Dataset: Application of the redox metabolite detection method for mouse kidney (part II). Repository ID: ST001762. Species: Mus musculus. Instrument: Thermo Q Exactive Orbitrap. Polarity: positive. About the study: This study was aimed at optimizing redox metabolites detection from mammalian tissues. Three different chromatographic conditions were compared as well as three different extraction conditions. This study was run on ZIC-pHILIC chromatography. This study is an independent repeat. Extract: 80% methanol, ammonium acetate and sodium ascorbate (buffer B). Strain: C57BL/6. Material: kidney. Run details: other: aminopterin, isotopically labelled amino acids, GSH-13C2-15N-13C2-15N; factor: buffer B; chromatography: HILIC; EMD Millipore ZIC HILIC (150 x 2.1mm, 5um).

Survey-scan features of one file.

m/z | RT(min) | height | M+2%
85.076 | 0.24 | 7.7e5 | -
83.060 | 0.24 | 1.3e5 | -
140.082 | 0.24 | 9.1e4 | -
149.013 | 0.26 | 2.1e5 | -
74.079 | 0.51 | 1.6e5 | -
124.087 | 0.54 | 9.6e5 | -
85.076 | 1.11 | 3.0e5 | -
124.087 | 1.26 | 9.6e5 | -
151.012 | 1.41 | 1.0e5 | -
146.980 | 1.54 | 3.7e5 | -
144.982 | 1.56 | 8.1e5 | -
866.592 | 1.71 | 7.0e5 | -
237.196 | 1.71 | 6.1e5 | -
840.574 | 1.71 | 5.7e5 | -
849.507 | 1.71 | 3.4e5 | -
339.289 | 1.74 | 9.7e5 | -
867.516 | 1.74 | 9.4e5 | -
788.552 | 1.74 | 8.7e5 | -
928.590 | 1.74 | 8.6e5 | -
89.728 | 1.74 | 7.7e5 | -
575.503 | 1.74 | 7.7e5 | -
860.541 | 1.74 | 6.8e5 | -
603.535 | 1.74 | 6.7e5 | -
778.513 | 1.74 | 6.5e5 | -
834.528 | 1.74 | 6.4e5 | -
651.535 | 1.74 | 6.4e5 | -
387.290 | 1.74 | 5.4e5 | -
859.532 | 1.74 | 5.1e5 | -
698.556 | 1.74 | 4.6e5 | -
625.518 | 1.74 | 4.5e5 | -
862.556 | 1.74 | 4.4e5 | -
832.514 | 1.74 | 4.0e5 | -
858.528 | 1.74 | 3.8e5 | -
771.515 | 1.74 | 3.5e5 | -
601.519 | 1.74 | 2.7e5 | -
821.530 | 1.74 | 2.5e5 | -
856.512 | 1.74 | 2.3e5 | -
599.503 | 1.76 | 9.0e5 | -
900.558 | 1.76 | 8.1e5 | -
623.503 | 1.76 | 6.9e5 | -
876.559 | 1.76 | 6.4e5 | -
930.424 | 1.76 | 4.7e5 | -
538.520 | 1.76 | 3.6e5 | -
518.493 | 1.76 | 3.2e5 | -
883.532 | 1.76 | 3.2e5 | -
90.282 | 1.76 | 2.9e5 | -
658.540 | 1.76 | 2.3e5 | -
531.407 | 1.79 | 1.0e6 | -
902.395 | 1.79 | 5.3e5 | -
752.557 | 1.79 | 4.2e5 | -
885.367 | 1.79 | 4.1e5 | -
738.507 | 1.81 | 9.7e5 | -
788.519 | 1.81 | 9.5e5 | -
610.183 | 1.81 | 7.8e5 | -
344.261 | 1.81 | 7.8e5 | -
684.202 | 1.81 | 6.3e5 | 57
611.184 | 1.81 | 5.5e5 | -
880.583 | 1.81 | 5.3e5 | -
762.507 | 1.81 | 5.2e5 | -
844.526 | 1.81 | 4.5e5 | -
797.586 | 1.81 | 4.5e5 | -
92.285 | 1.81 | 4.4e5 | -
489.356 | 1.81 | 4.0e5 | -
92.619 | 1.81 | 3.1e5 | -
82.278 | 1.81 | 2.3e5 | -
85.062 | 1.81 | 2.2e5 | -
85.061 | 1.81 | 2.1e5 | -
89.394 | 1.81 | 2.0e5 | -
82.279 | 1.81 | 2.0e5 | -
804.590 | 1.83 | 1.0e6 | -
536.165 | 1.83 | 9.7e5 | -
89.840 | 1.83 | 9.5e5 | -
720.554 | 1.83 | 9.4e5 | -
822.598 | 1.83 | 9.4e5 | -
820.583 | 1.83 | 9.1e5 | -
88.286 | 1.83 | 7.8e5 | -
90.956 | 1.83 | 7.7e5 | -
822.562 | 1.83 | 7.6e5 | -
87.176 | 1.83 | 7.4e5 | -
90.954 | 1.83 | 6.7e5 | -
92.733 | 1.83 | 6.3e5 | -
90.066 | 1.83 | 6.1e5 | -
88.288 | 1.83 | 6.0e5 | -
754.537 | 1.83 | 5.8e5 | -
87.399 | 1.83 | 5.4e5 | -
89.953 | 1.83 | 5.4e5 | -
852.551 | 1.83 | 5.3e5 | -
858.598 | 1.83 | 5.3e5 | -
754.572 | 1.83 | 5.3e5 | -
716.522 | 1.83 | 5.1e5 | -
751.546 | 1.83 | 5.0e5 | -
87.840 | 1.83 | 4.7e5 | -
859.603 | 1.83 | 4.6e5 | -
745.558 | 1.83 | 4.6e5 | -
201.641 | 1.83 | 4.3e5 | -
90.065 | 1.83 | 4.1e5 | -
87.841 | 1.83 | 4.1e5 | -
91.067 | 1.83 | 4.0e5 | -
91.065 | 1.83 | 3.9e5 | -
758.220 | 1.83 | 3.8e5 | -
81.728 | 1.83 | 3.6e5 | -
92.395 | 1.83 | 3.6e5 | -
85.396 | 1.83 | 3.6e5 | -
198.146 | 1.83 | 3.6e5 | -
87.286 | 1.83 | 3.6e5 | -
90.730 | 1.83 | 3.5e5 | -
90.178 | 1.83 | 3.5e5 | -
92.509 | 1.83 | 3.4e5 | -
87.511 | 1.83 | 3.4e5 | -
92.283 | 1.83 | 3.3e5 | -
86.727 | 1.83 | 3.3e5 | -
92.396 | 1.83 | 3.3e5 | -
762.543 | 1.83 | 3.2e5 | -
90.842 | 1.83 | 3.2e5 | -
87.510 | 1.83 | 3.1e5 | -
85.398 | 1.83 | 3.1e5 | -
92.620 | 1.83 | 3.1e5 | -
92.956 | 1.83 | 2.9e5 | -
90.843 | 1.83 | 2.9e5 | -
364.342 | 1.83 | 2.8e5 | -
86.508 | 1.83 | 2.7e5 | -
89.951 | 1.83 | 2.3e5 | -
201.892 | 1.83 | 1.7e5 | -
778.537 | 1.86 | 9.8e5 | -
84.395 | 1.86 | 8.8e5 | -
81.617 | 1.86 | 7.0e5 | -
860.612 | 1.86 | 5.9e5 | -
84.507 | 1.86 | 5.8e5 | -
824.576 | 1.86 | 5.6e5 | -
84.950 | 1.86 | 5.0e5 | -
84.949 | 1.86 | 4.9e5 | -
92.731 | 1.86 | 4.7e5 | -
796.580 | 1.86 | 4.5e5 | -
862.627 | 1.86 | 4.4e5 | -
87.287 | 1.86 | 3.5e5 | -
87.398 | 1.86 | 3.4e5 | -
92.843 | 1.86 | 3.3e5 | -
716.556 | 1.86 | 3.3e5 | -
90.176 | 1.86 | 3.2e5 | -
408.368 | 1.86 | 2.8e5 | -
84.061 | 1.86 | 2.3e5 | -
86.506 | 1.86 | 1.9e5 | -
85.173 | 1.86 | 1.9e5 | -
91.769 | 1.86 | 1.7e5 | -
730.539 | 1.88 | 8.8e5 | -
772.584 | 1.88 | 8.3e5 | -
740.556 | 1.88 | 5.6e5 | -
692.558 | 1.88 | 4.6e5 | -
399.250 | 1.88 | 4.0e5 | -
87.173 | 1.88 | 3.4e5 | -
92.844 | 1.88 | 3.2e5 | -
86.726 | 1.88 | 3.0e5 | -
81.394 | 1.88 | 2.8e5 | -
775.600 | 1.88 | 2.3e5 | -
88.289 | 1.88 | 2.2e5 | -
89.393 | 1.88 | 1.7e5 | -
84.509 | 1.91 | 1.0e6 | -
744.553 | 1.91 | 9.9e5 | -
81.618 | 1.91 | 9.2e5 | -
737.579 | 1.91 | 7.5e5 | -
84.507 | 1.91 | 6.4e5 | -
814.624 | 1.91 | 5.9e5 | -
721.558 | 1.91 | 4.2e5 | -
81.730 | 1.91 | 3.7e5 | -
87.174 | 1.91 | 3.1e5 | -
346.274 | 1.91 | 2.7e5 | -
81.393 | 1.91 | 2.4e5 | -
764.613 | 1.93 | 9.7e5 | -
77.949 | 1.93 | 5.5e5 | -
84.620 | 1.93 | 4.9e5 | -
729.589 | 1.93 | 4.5e5 | -
823.566 | 1.93 | 3.4e5 | -
774.598 | 1.95 | 3.2e5 | -
356.279 | 1.95 | 3.0e5 | -
645.331 | 1.95 | 2.7e5 | -
546.283 | 1.98 | 9.4e5 | -
742.573 | 1.98 | 8.3e5 | -
77.950 | 1.98 | 7.2e5 | -
790.619 | 1.98 | 4.9e5 | -
219.195 | 1.98 | 4.9e5 | -
570.282 | 1.98 | 4.3e5 | -
603.292 | 1.98 | 3.8e5 | -
312.229 | 1.98 | 3.6e5 | -
246.152 | 2.00 | 9.0e5 | -
290.142 | 2.00 | 7.8e5 | -
480.405 | 2.00 | 7.2e5 | -
645.303 | 2.00 | 7.0e5 | -
785.651 | 2.00 | 6.4e5 | -
345.274 | 2.00 | 4.9e5 | -
268.154 | 2.00 | 4.4e5 | -
622.407 | 2.00 | 4.0e5 | -
638.329 | 2.00 | 3.4e5 | -
363.289 | 2.00 | 3.4e5 | -
385.346 | 2.00 | 2.7e5 | -
361.273 | 2.03 | 1.1e6 | -
566.381 | 2.03 | 9.1e5 | -
474.358 | 2.03 | 7.2e5 | -
573.304 | 2.03 | 4.3e5 | -
580.361 | 2.05 | 1.0e6 | -
78.062 | 2.05 | 3.5e5 | -
272.131 | 2.08 | 1.0e6 | -
464.313 | 2.08 | 9.5e5 | -
510.391 | 2.08 | 8.7e5 | -
414.358 | 2.08 | 8.5e5 | -
721.592 | 2.08 | 7.8e5 | -
506.361 | 2.08 | 7.5e5 | -
258.115 | 2.08 | 6.1e5 | -
78.285 | 2.08 | 4.6e5 | -
84.619 | 2.08 | 3.8e5 | -
236.149 | 2.10 | 9.8e5 | -
388.226 | 2.10 | 8.7e5 | -
731.606 | 2.10 | 7.0e5 | -
165.046 | 2.12 | 9.6e5 | -
184.069 | 2.12 | 4.3e5 | -
252.078 | 2.15 | 8.9e5 | -
128.015 | 2.15 | 8.1e5 | -
129.069 | 2.15 | 8.0e5 | -
495.327 | 2.15 | 7.0e5 | -
78.286 | 2.15 | 6.7e5 | -
534.296 | 2.17 | 1.0e6 | -
511.359 | 2.17 | 8.7e5 | -
251.120 | 2.20 | 6.3e5 | -
189.046 | 2.22 | 9.8e5 | -
237.092 | 2.22 | 9.3e5 | -
165.028 | 2.22 | 6.7e5 | -
91.769 | 2.22 | 5.3e5 | -
813.683 | 2.25 | 1.0e6 | -
368.279 | 2.25 | 8.9e5 | -
238.065 | 2.27 | 1.1e6 | -
128.062 | 2.29 | 1.1e6 | -
790.539 | 2.29 | 6.4e5 | -
812.543 | 2.29 | 4.9e5 | -
442.352 | 2.32 | 7.2e5 | -
468.309 | 2.32 | 7.1e5 | -
225.082 | 2.32 | 6.0e5 | -
87.063 | 2.32 | 3.4e5 | -
342.263 | 2.34 | 5.5e5 | -
814.687 | 2.34 | 5.2e5 | -
225.081 | 2.34 | 5.1e5 | -
344.228 | 2.34 | 5.0e5 | -
815.575 | 2.34 | 4.5e5 | -
433.331 | 2.34 | 4.0e5 | -
253.100 | 2.37 | 9.8e5 | -
152.128 | 2.37 | 9.0e5 | -
206.073 | 2.37 | 8.2e5 | -
245.185 | 2.37 | 7.0e5 | -
388.305 | 2.37 | 6.9e5 | -
767.577 | 2.37 | 5.6e5 | -
542.323 | 2.37 | 5.2e5 | -
84.509 | 2.37 | 4.0e5 | -
304.248 | 2.39 | 7.2e5 | -
241.179 | 2.39 | 7.1e5 | -
813.617 | 2.39 | 4.6e5 | -
89.060 | 2.39 | 1.9e5 | -
315.264 | 2.42 | 1.0e6 | -
300.202 | 2.42 | 7.3e5 | -
230.139 | 2.42 | 7.3e5 | -
298.274 | 2.42 | 6.9e5 | -
384.274 | 2.42 | 6.7e5 | -
218.084 | 2.42 | 6.0e5 | -
275.105 | 2.42 | 5.0e5 | -
78.286 | 2.42 | 3.9e5 | -
347.222 | 2.42 | 3.4e5 | -
791.542 | 2.42 | 3.2e5 | -
675.543 | 2.42 | 2.4e5 | -
222.097 | 2.44 | 9.4e5 | -
302.232 | 2.44 | 9.3e5 | -
314.232 | 2.44 | 8.8e5 | -
176.074 | 2.44 | 8.5e5 | -
360.274 | 2.44 | 7.6e5 | -
172.133 | 2.44 | 7.3e5 | -
183.076 | 2.44 | 6.8e5 | -
208.097 | 2.44 | 6.4e5 | -
235.100 | 2.44 | 4.2e5 | -
196.097 | 2.44 | 3.8e5 | -
266.123 | 2.47 | 9.8e5 | -
356.109 | 2.47 | 7.9e5 | -
172.097 | 2.47 | 7.6e5 | -
322.058 | 2.47 | 6.6e5 | -
204.123 | 2.49 | 3.6e5 | -
420.751 | 2.49 | 3.5e5 | -
357.279 | 2.49 | 3.3e5 | -
274.183 | 2.49 | 2.7e5 | -
379.238 | 2.49 | 2.5e5 | -
194.085 | 2.49 | 2.5e5 | -
284.196 | 2.51 | 8.1e5 | -
725.557 | 2.51 | 6.1e5 | -
416.147 | 2.51 | 4.2e5 | -
742.534 | 2.51 | 4.1e5 | -
211.070 | 2.51 | 3.8e5 | -
829.553 | 2.51 | 3.4e5 | -
536.166 | 2.51 | 3.4e5 | -
242.094 | 2.51 | 3.2e5 | -
228.232 | 2.51 | 2.1e5 | -
615.213 | 2.54 | 7.4e5 | -
386.136 | 2.54 | 6.5e5 | -
128.107 | 2.54 | 5.6e5 | -
787.667 | 2.54 | 3.8e5 | -
764.614 | 2.54 | 3.7e5 | -
332.243 | 2.54 | 3.7e5 | -
427.741 | 2.54 | 3.7e5 | -
221.148 | 2.54 | 3.2e5 | -
205.041 | 2.54 | 3.1e5 | -
813.546 | 2.54 | 3.0e5 | -
219.195 | 2.54 | 2.9e5 | -
272.104 | 2.54 | 2.9e5 | -
221.091 | 2.56 | 5.8e5 | -
228.096 | 2.56 | 5.4e5 | -
242.111 | 2.56 | 3.9e5 | -
748.527 | 2.56 | 3.4e5 | -
120.080 | 2.56 | 2.0e5 | -
209.073 | 2.59 | 1.1e6 | -
212.149 | 2.59 | 9.3e5 | -
192.032 | 2.59 | 6.3e5 | -
504.210 | 2.59 | 6.2e5 | -
720.555 | 2.59 | 3.1e5 | -
737.578 | 2.59 | 2.9e5 | -
441.214 | 2.59 | 2.9e5 | -
166.086 | 2.59 | 2.8e5 | -
447.347 | 2.59 | 2.4e5 | -
114.091 | 2.61 | 8.5e5 | -
828.551 | 2.61 | 6.0e5 | -
228.196 | 2.61 | 4.4e5 | -
186.058 | 2.61 | 3.5e5 | -
77.038 | 2.61 | 2.6e5 | -
158.096 | 2.61 | 2.3e5 | -
428.214 | 2.64 | 4.4e5 | -
71.990 | 2.64 | 2.3e5 | -
221.024 | 2.66 | 8.4e5 | -
221.128 | 2.66 | 8.1e5 | -
104.071 | 2.66 | 8.1e5 | -
219.080 | 2.66 | 4.6e5 | -
141.066 | 2.66 | 4.2e5 | -
260.076 | 2.66 | 4.0e5 | -
221.082 | 2.66 | 3.0e5 | -
105.070 | 2.66 | 2.9e5 | -
199.071 | 2.69 | 1.1e6 | -
190.053 | 2.69 | 4.7e5 | -
161.044 | 2.69 | 3.7e5 | -
356.127 | 2.69 | 2.5e5 | -
207.050 | 2.71 | 6.3e5 | -
845.528 | 2.71 | 2.5e5 | -
786.655 | 2.71 | 2.3e5 | -
87.063 | 2.71 | 1.1e5 | -
252.078 | 2.74 | 7.0e5 | -
160.097 | 2.74 | 4.4e5 | -
189.039 | 2.74 | 4.1e5 | -
229.032 | 2.74 | 4.1e5 | -
238.063 | 2.74 | 4.0e5 | -
254.075 | 2.74 | 3.0e5 | -
829.554 | 2.74 | 2.4e5 | -
246.097 | 2.74 | 2.3e5 | -
163.031 | 2.74 | 1.9e5 | -
610.184 | 2.74 | 1.7e5 | -
285.144 | 2.74 | 1.6e5 | -
357.279 | 2.74 | 1.6e5 | -
562.326 | 2.74 | 1.6e5 | -
750.541 | 2.74 | 1.5e5 | -
221.196 | 2.76 | 5.3e5 | -
820.525 | 2.76 | 2.0e5 | -
483.364 | 2.76 | 1.6e5 | -
81.729 | 2.76 | 1.2e5 | -
239.138 | 2.78 | 1.0e6 | -
360.362 | 2.78 | 4.4e5 | -
217.154 | 2.78 | 3.7e5 | -
294.118 | 2.78 | 3.1e5 | -
221.019 | 2.78 | 2.5e5 | -
393.286 | 2.78 | 1.8e5 | -
250.111 | 2.81 | 6.2e5 | -
184.024 | 2.81 | 2.7e5 | -
248.168 | 2.81 | 2.6e5 | -
763.597 | 2.81 | 2.1e5 | -
449.346 | 2.81 | 1.9e5 | -
365.193 | 2.81 | 1.7e5 | -
292.103 | 2.81 | 1.5e5 | -
261.108 | 2.81 | 1.3e5 | -
125.071 | 2.83 | 5.2e5 | -
815.697 | 2.83 | 2.4e5 | -
744.555 | 2.83 | 2.1e5 | -
210.196 | 2.83 | 1.9e5 | -
720.554 | 2.83 | 1.7e5 | -
409.183 | 2.83 | 1.4e5 | -
91.770 | 2.83 | 1.3e5 | -
402.112 | 2.86 | 7.7e5 | -
170.045 | 2.86 | 5.0e5 | -
164.037 | 2.86 | 4.2e5 | -
159.117 | 2.86 | 3.8e5 | -
333.334 | 2.86 | 3.3e5 | -
620.167 | 2.86 | 2.1e5 | -
402.132 | 2.86 | 1.8e5 | -
273.253 | 2.86 | 1.8e5 | -
211.169 | 2.86 | 1.6e5 | -
198.113 | 2.86 | 1.6e5 | -
770.600 | 2.86 | 1.5e5 | -
196.154 | 2.88 | 1.0e6 | -
89.060 | 2.88 | 4.9e5 | -
133.086 | 2.88 | 2.5e5 | -
104.034 | 2.88 | 1.4e5 | -
141.091 | 2.88 | 1.3e5 | -
251.123 | 2.91 | 5.8e5 | -
